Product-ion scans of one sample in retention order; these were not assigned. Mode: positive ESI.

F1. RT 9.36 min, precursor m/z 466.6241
156.9956|84,
214.2651|100,
244.9710|84,
257.8794|98,
272.0998|86,
324.6686|92,
401.7968|86,
420.2379|88,
420.7643|96,
423.1353|98

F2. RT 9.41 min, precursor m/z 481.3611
197.9712|79,
300.1390|70,
305.9974|68,
365.2122|65,
403.9619|100,
439.1636|70,
451.8318|65,
465.3668|83,
479.2598|86,
479.7334|68

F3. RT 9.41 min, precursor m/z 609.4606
149.1395|39,
171.1320|37,
226.9454|63,
422.1371|39,
507.2674|54,
508.2838|63,
580.3100|39,
581.3107|100,
582.3177|63,
607.3944|38

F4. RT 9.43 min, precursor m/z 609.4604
227.0557|34,
421.2481|93,
422.2390|55,
493.2626|34,
507.2729|42,
522.2974|44,
523.2950|46,
581.3134|100,
582.3175|57,
607.4500|42

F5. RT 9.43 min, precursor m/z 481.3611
105.0673|63,
139.1257|57,
167.0899|68,
212.1007|56,
216.1310|63,
223.0581|67,
438.1724|56,
442.3606|80,
463.2835|61,
479.2622|100

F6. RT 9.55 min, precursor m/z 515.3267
155.0375|44,
219.0504|87,
226.9533|80,
274.0677|96,
275.0749|44,
346.1601|46,
363.2076|66,
439.3197|61,
448.3724|53,
479.2602|100

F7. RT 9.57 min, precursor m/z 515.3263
219.0484|100,
251.0425|56,
259.1699|54,
274.0629|77,
275.0799|54,
288.9516|61,
324.9819|54,
345.2535|65,
449.8814|61,
497.3780|55

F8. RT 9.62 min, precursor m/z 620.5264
161.0572|40,
228.1316|40,
249.1077|38,
293.2067|37,
477.2508|43,
483.8820|40,
540.4276|41,
610.4816|42,
617.9253|100,
618.4295|53

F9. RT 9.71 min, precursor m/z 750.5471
231.0317|10,
419.1672|11,
637.2706|10,
694.3809|11,
709.3792|100,
710.3875|55,
711.3724|64,
712.3895|34,
713.3818|12,
747.8541|24

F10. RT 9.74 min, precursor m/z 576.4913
226.9523|64,
264.1378|41,
292.2024|44,
358.2692|41,
439.2710|41,
565.3799|50,
566.4069|74,
573.3870|50,
574.4055|100,
574.9285|40

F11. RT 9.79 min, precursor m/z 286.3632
151.1012|40,
173.1360|39,
201.0565|39,
205.1690|58,
215.8925|34,
216.8468|39,
220.9372|45,
243.8912|100,
259.2255|47,
284.2261|32

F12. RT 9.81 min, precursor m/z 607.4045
265.9668|17,
446.2045|23,
461.2326|21,
474.2431|16,
505.2220|17,
531.2377|13,
547.2678|100,
548.2741|67,
549.2753|21,
605.4247|14

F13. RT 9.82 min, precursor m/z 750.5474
312.0132|11,
457.1299|10,
495.5696|13,
709.3860|100,
710.3934|37,
711.3830|63,
712.3992|31,
713.3831|15,
746.8466|13,
747.8474|13

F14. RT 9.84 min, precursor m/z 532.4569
108.0879|63,
226.9460|72,
362.9250|100,
493.2630|91,
494.2776|72,
495.2647|67,
521.3727|93,
529.2653|78,
529.3677|86,
529.8669|73

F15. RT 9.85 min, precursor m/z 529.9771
116.0632|58,
210.1154|58,
221.1345|57,
226.9574|87,
283.1164|60,
463.8002|58,
464.1388|58,
477.8643|66,
495.2765|61,
527.3915|100

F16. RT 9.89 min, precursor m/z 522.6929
131.0771|57,
150.0456|50,
210.1148|61,
312.1634|56,
350.9009|55,
421.4972|60,
499.1017|54,
519.8308|60,
520.3480|52,
520.5841|100

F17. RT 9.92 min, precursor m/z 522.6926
150.0536|41,
184.8848|100,
185.1095|46,
273.1273|44,
287.1661|43,
334.1198|42,
437.2386|42,
483.2571|44,
485.7628|42,
520.5712|81

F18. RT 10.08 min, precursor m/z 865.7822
117.0903|38,
158.9650|35,
185.1335|48,
226.9509|100,
231.1747|36,
242.9196|34,
409.1530|38,
498.9133|46,
501.2928|36,
796.7562|36

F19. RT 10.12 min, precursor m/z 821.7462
136.0012|86,
263.0622|86,
263.1752|89,
349.2044|84,
430.9196|98,
571.4197|91,
641.7527|89,
668.4728|86,
682.4011|100,
785.5398|96

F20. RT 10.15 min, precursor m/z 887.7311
159.9659|26,
195.0660|28,
226.9510|41,
242.9280|39,
494.5664|33,
531.2359|56,
591.2615|100,
593.2631|32,
609.2708|55,
870.5504|27

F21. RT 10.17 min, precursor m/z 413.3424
149.1263|24,
226.9505|38,
241.1230|22,
275.2365|23,
301.1394|100,
371.1563|31,
372.1640|25,
410.4813|40,
411.3082|58,
411.4813|96

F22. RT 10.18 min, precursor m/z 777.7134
157.8785|78,
226.9555|97,
255.9169|63,
310.8969|65,
371.1519|63,
386.2359|100,
393.2946|72,
442.8686|60,
638.2341|65,
692.8020|64

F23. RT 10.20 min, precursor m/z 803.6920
171.0036|3,
189.0157|3,
301.1400|11,
362.9252|2,
413.2652|100,
414.2691|36,
415.2693|4

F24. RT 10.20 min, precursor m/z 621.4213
139.1171|33,
146.1184|65,
216.9215|39,
423.3065|32,
461.2244|31,
533.2509|36,
561.2883|100,
562.2913|76,
593.2753|38,
619.4319|30

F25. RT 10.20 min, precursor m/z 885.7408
410.4720|10,
413.2667|23,
414.2708|11,
494.5625|79,
495.2988|100,
495.5688|52,
496.3015|31,
531.2441|13,
591.2595|13,
609.2605|13

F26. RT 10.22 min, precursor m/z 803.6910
115.0769|8,
194.9544|7,
226.9558|10,
301.1370|12,
405.9511|7,
410.4771|8,
413.2660|100,
414.2690|44,
415.2864|8,
498.8944|7

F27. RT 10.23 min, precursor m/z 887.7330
413.2370|13,
494.5655|100,
495.2919|25,
495.5650|50,
531.2410|15,
559.2343|18,
591.2578|33,
592.2639|16,
608.2603|14,
609.2651|30

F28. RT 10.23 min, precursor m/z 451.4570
167.0119|41,
168.9611|28,
360.8655|26,
367.2256|29,
385.8100|33,
397.2649|37,
413.2697|100,
413.3503|37,
447.3200|39,
449.3940|27

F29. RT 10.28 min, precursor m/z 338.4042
111.0797|34,
111.1216|35,
149.1384|39,
156.1429|38,
171.1700|35,
254.2481|50,
298.3412|37,
298.9533|37,
321.3188|100,
322.3198|62

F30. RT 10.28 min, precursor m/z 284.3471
179.1394|76,
181.0007|74,
221.1142|72,
224.1667|100,
241.9549|78,
261.8951|72,
266.2805|76,
268.3238|80,
277.7049|76,
282.2736|76

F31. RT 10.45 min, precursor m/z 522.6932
184.8864|29,
270.2796|22,
320.8676|23,
427.2826|35,
437.1595|22,
453.1608|26,
454.9036|23,
468.8892|23,
493.1507|24,
520.5844|100

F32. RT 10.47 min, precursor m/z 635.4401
158.9631|20,
226.9499|73,
362.9263|28,
430.9156|23,
461.2338|20,
534.2582|23,
561.2858|100,
562.2875|53,
563.2988|34,
607.2827|21

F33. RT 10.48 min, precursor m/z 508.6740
135.0837|98,
147.0001|91,
147.1135|87,
200.9465|83,
226.9543|89,
254.8990|100,
302.7814|85,
308.8823|85,
436.4815|85,
437.2318|87

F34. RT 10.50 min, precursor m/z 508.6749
201.1274|96,
237.0644|81,
306.8967|100,
325.3284|83,
381.8032|85,
439.1499|87,
452.2172|85,
469.7996|89,
491.4514|83,
505.4236|87

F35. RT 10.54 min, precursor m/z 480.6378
167.0425|82,
171.0635|74,
235.1045|75,
235.1389|72,
239.2389|100,
268.8526|79,
413.2683|79,
441.3091|84,
447.3552|75,
451.3714|72

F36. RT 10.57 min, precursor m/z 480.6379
154.0591|31,
205.0872|31,
218.9276|38,
256.2712|34,
346.7928|39,
420.2105|31,
439.2817|48,
441.2938|100,
442.2869|39,
445.7748|32

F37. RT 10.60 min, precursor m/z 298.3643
158.9603|47,
184.8890|100,
184.9773|61,
201.1248|84,
221.1087|68,
228.9510|58,
252.8860|100,
296.3035|65

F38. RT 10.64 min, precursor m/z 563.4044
159.0021|53,
227.0032|78,
363.0134|100,
435.3599|88,
447.3232|76,
461.3456|66,
499.0173|56,
507.3931|76,
535.4253|75,
561.4200|59

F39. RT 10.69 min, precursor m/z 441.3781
147.0775|14,
299.9593|19,
303.1451|17,
306.8966|15,
315.1625|17,
319.2477|17,
373.1510|15,
437.5264|16,
438.5016|100,
439.5046|38

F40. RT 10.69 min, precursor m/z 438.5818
195.1412|82,
227.9551|48,
233.9980|59,
302.9724|57,
315.1627|100,
334.7718|64,
347.7895|53,
362.3387|46,
371.1619|52,
436.2036|54

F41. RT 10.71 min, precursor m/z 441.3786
141.0347|15,
158.9631|12,
194.9522|13,
270.8827|13,
371.1645|18,
438.2368|20,
438.5000|100,
439.2380|13,
439.2693|13,
439.5079|27

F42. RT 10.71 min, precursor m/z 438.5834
164.0721|70,
184.8905|59,
214.2614|76,
252.8699|58,
260.8948|100,
271.7153|52,
321.8666|58,
372.1609|56,
383.2161|68,
436.2827|55

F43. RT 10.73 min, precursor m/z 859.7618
226.9513|10,
315.1556|7,
438.5083|5,
439.5033|5,
441.2976|100,
442.3004|24,
442.3856|4,
443.2998|8,
857.4393|5,
857.7039|4

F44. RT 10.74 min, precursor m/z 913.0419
173.1261|8,
226.9547|21,
352.8968|9,
494.5681|100,
495.5692|35,
497.5755|9,
567.8807|11,
578.8359|9,
909.6228|9,
910.6423|11

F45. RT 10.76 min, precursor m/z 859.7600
226.9532|7,
305.0792|5,
315.1652|7,
438.5084|13,
439.5080|5,
441.2997|100,
442.3004|32,
442.3474|7,
443.3040|9,
660.7965|5

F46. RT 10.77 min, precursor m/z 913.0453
200.9465|13,
226.9530|18,
466.2271|9,
494.5648|100,
494.6516|8,
495.5700|35,
496.5748|18,
591.2576|10,
702.8870|10,
909.5549|9

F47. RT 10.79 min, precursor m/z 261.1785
149.0946|100,
188.9798|75,
258.2717|71,
259.0174|85

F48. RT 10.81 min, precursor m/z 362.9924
147.1123|9,
157.0691|10,
158.9647|62,
199.1701|9,
226.9522|100,
228.9484|16,
247.0611|9,
360.3199|24,
361.1574|9,
361.2360|19

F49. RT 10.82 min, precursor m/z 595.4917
158.9653|13,
184.8888|20,
211.0540|12,
226.9471|11,
244.0548|13,
323.1953|11,
341.3682|14,
379.2418|16,
449.3171|16,
593.4376|100

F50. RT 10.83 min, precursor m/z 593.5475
138.0267|77,
189.0869|68,
211.0555|100,
320.8669|86,
323.2287|66,
379.2453|76,
455.3845|62,
456.8372|87,
480.3273|91,
525.8405|64

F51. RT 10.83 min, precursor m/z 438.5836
95.0870|65,
135.0124|58,
177.0867|61,
214.2510|68,
242.2879|80,
335.8872|68,
372.1646|100,
379.1833|63,
391.2051|62,
419.8387|63

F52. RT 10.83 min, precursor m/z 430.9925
110.0566|6,
158.9606|9,
164.1003|6,
184.8880|10,
226.9503|100,
227.9500|14,
228.9522|6,
282.9768|7,
312.3026|7,
429.3163|13

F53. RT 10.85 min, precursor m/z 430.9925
158.9624|15,
184.8873|9,
226.9500|100,
228.9556|9,
294.9377|12,
320.8654|5,
362.9224|10,
363.2250|5,
429.2563|6,
429.3094|7

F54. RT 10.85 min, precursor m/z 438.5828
179.1020|73,
238.2083|79,
242.2892|69,
253.8736|68,
270.9608|68,
289.3285|76,
314.8002|68,
345.2439|66,
370.1492|79,
371.1590|100

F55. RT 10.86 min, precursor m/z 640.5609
61.9615|49,
158.9630|100,
214.1183|54,
272.1907|60,
330.2460|51,
506.8652|51,
569.3218|52,
573.1078|67,
596.8361|68,
638.6923|77

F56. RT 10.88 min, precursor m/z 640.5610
158.9634|94,
207.0945|68,
226.9480|100,
244.1854|65,
291.1828|73,
336.9117|73,
533.3662|69,
558.0289|72,
611.4153|79,
637.9734|80

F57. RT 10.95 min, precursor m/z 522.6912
184.8898|55,
216.9322|31,
270.3109|71,
303.7071|30,
320.8558|48,
388.8430|32,
480.5118|100,
488.3503|33,
519.5511|34,
520.5793|57

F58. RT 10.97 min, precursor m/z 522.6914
160.1271|48,
184.8868|90,
252.8757|44,
254.2833|44,
270.3121|100,
320.8642|65,
456.8333|54,
480.5095|73,
520.3253|43,
520.5830|65

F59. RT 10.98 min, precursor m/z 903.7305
158.9597|14,
226.9500|100,
362.9274|21,
430.9102|22,
494.5728|12,
566.8885|16,
702.8636|34,
770.8554|23,
825.5247|12,
886.5462|12

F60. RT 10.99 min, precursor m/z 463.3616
128.9968|25,
158.9648|60,
226.9505|100,
228.9085|27,
326.8953|26,
332.9318|22,
333.0771|27,
393.2029|24,
461.2992|21,
461.3532|23

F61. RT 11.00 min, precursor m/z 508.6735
270.3110|59,
347.3181|71,
370.4215|55,
371.1573|100,
413.2500|53,
429.2443|51,
441.2953|84,
469.3291|49,
505.5157|49,
506.3932|53

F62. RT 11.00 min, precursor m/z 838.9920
158.9624|22,
226.9494|100,
294.9394|18,
362.9236|16,
430.9066|55,
498.9068|13,
566.8833|44,
634.8615|19,
702.8564|19,
770.8469|11

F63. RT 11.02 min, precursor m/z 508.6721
173.0841|34,
224.1135|40,
287.9632|36,
307.8101|33,
371.1560|100,
373.1695|37,
439.1506|68,
441.3028|60,
442.3603|33,
506.5563|51

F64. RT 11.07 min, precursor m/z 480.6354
100.8561|94,
218.8714|100,
222.9206|78,
228.2312|100,
256.2597|75,
257.2646|76,
285.0194|76,
412.8586|73,
468.2918|80,
478.5329|94

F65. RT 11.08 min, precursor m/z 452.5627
125.1341|93,
184.8854|98,
211.8334|80,
216.9326|93,
273.1018|91,
313.2883|80,
386.1793|98,
414.2792|100,
433.9752|80,
450.1845|91

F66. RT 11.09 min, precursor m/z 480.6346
130.1210|34,
226.9469|53,
256.2654|65,
343.1333|34,
367.6632|33,
433.3176|48,
441.3029|100,
445.2801|38,
478.2696|61,
478.3378|48

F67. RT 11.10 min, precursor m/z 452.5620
116.1070|56,
180.9830|47,
226.9494|70,
228.2258|100,
229.2379|45,
265.9606|47,
306.2386|49,
412.2738|49,
413.2774|60,
450.4942|48

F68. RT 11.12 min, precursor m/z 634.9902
158.9621|21,
194.1126|11,
226.9517|100,
294.9357|13,
362.9252|67,
430.9160|58,
498.9023|13,
631.4564|13,
633.4293|19,
633.4792|12

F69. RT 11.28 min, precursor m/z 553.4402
145.8260|3,
254.2785|3,
441.2200|13,
464.5051|3,
497.2796|100,
498.2823|24,
499.2833|8,
550.6234|10,
551.3607|6,
551.6328|11

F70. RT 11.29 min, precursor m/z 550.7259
204.2623|3,
385.1490|5,
441.2169|12,
442.2159|5,
476.3022|3,
481.2652|3,
497.2810|100,
497.8551|3,
498.2822|19,
548.6082|3

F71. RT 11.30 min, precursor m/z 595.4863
226.9532|5,
362.9309|5,
441.2177|14,
497.2798|100,
497.6815|4,
498.2863|30,
526.2901|5,
553.3379|15,
554.3489|4,
593.4261|6

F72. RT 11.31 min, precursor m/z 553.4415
385.1577|4,
441.2182|11,
442.2180|5,
497.2801|100,
498.2829|46,
499.2869|8,
538.3223|4,
550.6258|15,
551.3566|5,
551.6225|10

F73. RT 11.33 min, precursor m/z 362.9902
158.9641|84,
160.9647|15,
189.2269|7,
191.0683|8,
226.9519|100,
227.9619|9,
361.1499|11,
361.1814|7,
361.2254|11,
361.2693|7

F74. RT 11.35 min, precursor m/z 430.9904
90.9757|4,
158.9615|18,
226.9492|100,
227.9491|7,
294.9693|4,
362.9322|9,
397.2510|5,
428.2900|5,
428.7278|5,
429.3138|8

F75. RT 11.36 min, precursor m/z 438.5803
186.2253|49,
200.9500|48,
214.2589|50,
233.7580|53,
270.3202|52,
311.1434|56,
317.9092|50,
371.1575|100,
372.1682|47,
389.6718|53

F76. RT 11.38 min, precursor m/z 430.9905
158.9643|20,
208.9157|4,
226.9522|100,
227.9570|5,
362.9219|9,
363.9216|5,
365.1413|5,
428.3102|4,
428.3510|6,
429.3155|11

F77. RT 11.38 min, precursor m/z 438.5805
121.0980|70,
214.2489|75,
268.9777|72,
285.0169|86,
302.9736|80,
354.2975|80,
371.1547|100,
372.9710|69,
374.2481|83,
436.4175|69

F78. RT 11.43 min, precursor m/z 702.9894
158.9633|36,
226.9494|88,
362.9285|39,
363.9331|13,
430.9133|100,
431.9160|27,
498.8994|46,
566.8959|28,
700.2533|14,
701.3950|29

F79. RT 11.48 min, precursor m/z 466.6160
183.0339|70,
214.2503|45,
226.9562|100,
228.9513|47,
405.9733|51,
463.2628|50,
463.2953|46,
463.3742|46,
464.4586|50,
464.5272|94

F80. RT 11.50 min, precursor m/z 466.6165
172.1110|78,
183.9658|93,
242.2784|70,
271.2819|70,
313.2625|75,
384.1781|80,
399.1954|100,
436.2526|71,
464.3035|71,
464.5121|83

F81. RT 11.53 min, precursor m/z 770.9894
158.9615|14,
226.9490|100,
362.9220|32,
430.9103|18,
498.8968|41,
566.8895|20,
702.8559|29,
767.6672|15,
768.5083|11,
769.4435|11

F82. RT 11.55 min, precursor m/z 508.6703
175.9525|56,
226.9468|48,
245.1202|55,
256.2680|51,
371.1563|100,
440.1534|54,
446.4048|50,
469.3191|76,
506.5014|53,
506.5650|72

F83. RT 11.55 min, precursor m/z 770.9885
158.9641|32,
226.7401|10,
226.9507|100,
362.9276|18,
430.9120|37,
431.9211|11,
498.9029|25,
566.8777|16,
634.8785|18,
733.3256|13

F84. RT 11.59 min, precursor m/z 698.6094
158.9617|57,
226.9511|79,
311.2906|27,
312.3015|41,
362.9234|27,
430.9151|100,
498.9185|33,
566.8890|46,
631.4714|23,
632.4731|22

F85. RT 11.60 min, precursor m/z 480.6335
188.8285|52,
229.0400|53,
270.3202|59,
311.1490|50,
433.2820|52,
434.2229|47,
441.2972|100,
476.5395|49,
478.2179|68,
478.5661|54

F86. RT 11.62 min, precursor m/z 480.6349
95.0819|44,
226.9531|51,
228.2732|100,
256.2969|49,
282.2762|42,
411.1243|49,
441.2960|91,
442.3380|52,
443.3058|44,
478.7922|42

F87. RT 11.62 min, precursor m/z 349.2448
113.0992|35,
144.0056|36,
146.8471|38,
160.1309|43,
195.0594|44,
210.0456|37,
279.1287|59,
347.1805|100,
347.2596|46,
349.2487|36

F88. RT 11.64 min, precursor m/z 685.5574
158.9636|20,
196.0254|18,
226.9506|48,
430.9139|22,
621.4733|59,
622.4769|35,
643.4475|22,
682.6915|24,
683.4350|100,
683.6244|35

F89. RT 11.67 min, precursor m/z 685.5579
158.9654|42,
173.1558|39,
272.1995|49,
488.8947|35,
621.4693|40,
681.4348|34,
681.5732|33,
683.4350|100,
683.5191|40,
683.6176|46

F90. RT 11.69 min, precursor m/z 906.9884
158.9640|17,
226.9498|100,
362.9250|32,
430.9091|46,
566.2428|21,
566.8973|16,
634.8740|23,
770.8516|32,
903.5658|49,
904.5649|45

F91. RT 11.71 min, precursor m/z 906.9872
226.9499|100,
362.9233|22,
498.9018|13,
538.2554|13,
625.2553|19,
634.8699|18,
702.8607|20,
770.8470|13,
903.5569|21,
904.5663|19

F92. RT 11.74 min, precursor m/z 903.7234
158.9617|20,
226.9501|100,
294.9344|20,
362.9288|22,
430.9127|17,
625.2598|27,
626.2631|21,
634.8773|19,
702.8801|21,
901.6315|17

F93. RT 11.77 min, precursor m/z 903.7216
158.9639|19,
226.9511|100,
362.9265|35,
503.2541|14,
565.2309|14,
566.8898|15,
631.4647|16,
634.8766|22,
702.8638|23,
770.8550|19

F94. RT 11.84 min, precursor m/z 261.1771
79.9164|73,
188.9862|90,
220.8016|100,
221.1418|71,
247.9299|82,
259.1167|82

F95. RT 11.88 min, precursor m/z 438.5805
46.9573|61,
158.9692|69,
214.2486|68,
244.2909|71,
268.2972|69,
357.1406|71,
359.2309|65,
371.1700|100,
419.1777|69,
436.2159|77

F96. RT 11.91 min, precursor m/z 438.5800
129.9898|61,
197.0546|63,
213.2449|61,
216.0556|47,
226.9453|57,
371.1635|52,
372.1626|100,
374.1649|49,
406.2123|69,
409.7416|58

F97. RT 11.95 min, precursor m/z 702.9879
158.9602|33,
226.9515|100,
265.9618|15,
294.9374|16,
362.9258|46,
430.9146|86,
431.9201|12,
498.9023|41,
566.8929|33,
698.9992|18

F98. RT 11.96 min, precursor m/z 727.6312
173.1562|16,
226.9497|17,
320.8650|23,
378.9266|15,
535.9374|15,
685.4352|100,
686.4464|21,
687.4435|24,
724.6614|21,
725.5316|18

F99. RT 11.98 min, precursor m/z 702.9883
142.9431|12,
158.9650|30,
226.9518|66,
362.9308|28,
430.9177|100,
498.9029|29,
566.8945|30,
698.9843|15,
699.4866|16,
700.5990|16

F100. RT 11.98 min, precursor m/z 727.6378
226.9483|11,
360.3383|11,
389.2676|19,
430.9214|16,
444.9227|12,
657.3737|13,
660.8122|11,
685.4438|100,
686.4542|89,
727.6398|17

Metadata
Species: Cyanobacteria
Instrument: maXis
Preparation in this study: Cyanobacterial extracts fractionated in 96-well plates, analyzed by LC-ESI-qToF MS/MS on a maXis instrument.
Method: LC-ESI-qToF MS/MS, maXis
Data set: Cyanobacteria
